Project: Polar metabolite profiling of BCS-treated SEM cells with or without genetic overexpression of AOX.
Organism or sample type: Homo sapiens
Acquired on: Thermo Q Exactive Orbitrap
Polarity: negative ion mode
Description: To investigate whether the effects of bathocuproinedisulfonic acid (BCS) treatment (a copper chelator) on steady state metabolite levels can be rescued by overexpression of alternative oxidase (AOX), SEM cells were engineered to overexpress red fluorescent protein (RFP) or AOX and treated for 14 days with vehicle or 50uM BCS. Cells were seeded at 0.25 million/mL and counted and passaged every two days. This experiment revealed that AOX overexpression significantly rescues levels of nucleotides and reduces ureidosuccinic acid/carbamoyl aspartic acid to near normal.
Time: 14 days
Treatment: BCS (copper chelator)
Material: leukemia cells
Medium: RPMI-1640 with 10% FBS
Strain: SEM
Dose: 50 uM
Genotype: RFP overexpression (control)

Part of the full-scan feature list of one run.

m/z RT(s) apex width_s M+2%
111.020 571 8.6e4 6 -
291.008 571 8.0e4 12 -
243.062 571 7.8e4 7 -
317.032 571 7.3e4 7 -
424.043 571 6.9e4 4 -
562.056 571 6.7e4 4 -
471.105 571 6.1e4 7 -
589.026 572 5.7e5 8 6
605.020 572 6.9e4 9 -
75.009 572 1.0e6 13 -
257.981 572 9.0e5 3 -
191.011 572 1.4e5 12 -
407.044 572 1.3e5 9 -
116.035 572 1.1e5 13 -
146.018 572 1.1e5 9 -
213.186 572 1.0e5 7 -
409.063 572 1.0e5 11 -
350.975 572 8.2e4 9 -
135.045 572 7.6e4 10 -
113.036 572 7.5e4 6 -
399.078 572 7.5e4 18 -
295.885 572 6.1e4 13 -
607.036 572 6.1e4 9 -
165.019 574 3.7e5 513 -
174.961 574 2.9e5 4 -
682.132 574 2.3e5 14 -
197.977 574 1.7e5 13 -
335.079 574 8.7e4 20 -
406.033 574 7.6e4 9 -
278.002 574 6.5e4 7 -
336.328 574 6.0e4 4 -
104.035 575 5.1e5 12 -
108.004 575 1.8e5 67 -
125.024 575 8.8e4 9 -
96.009 575 7.0e4 12 -
152.980 575 6.6e4 7 -
74.025 577 3.8e5 10 -
353.054 577 1.5e5 15 -
150.002 577 1.1e5 13 -
174.013 577 9.3e4 27 -
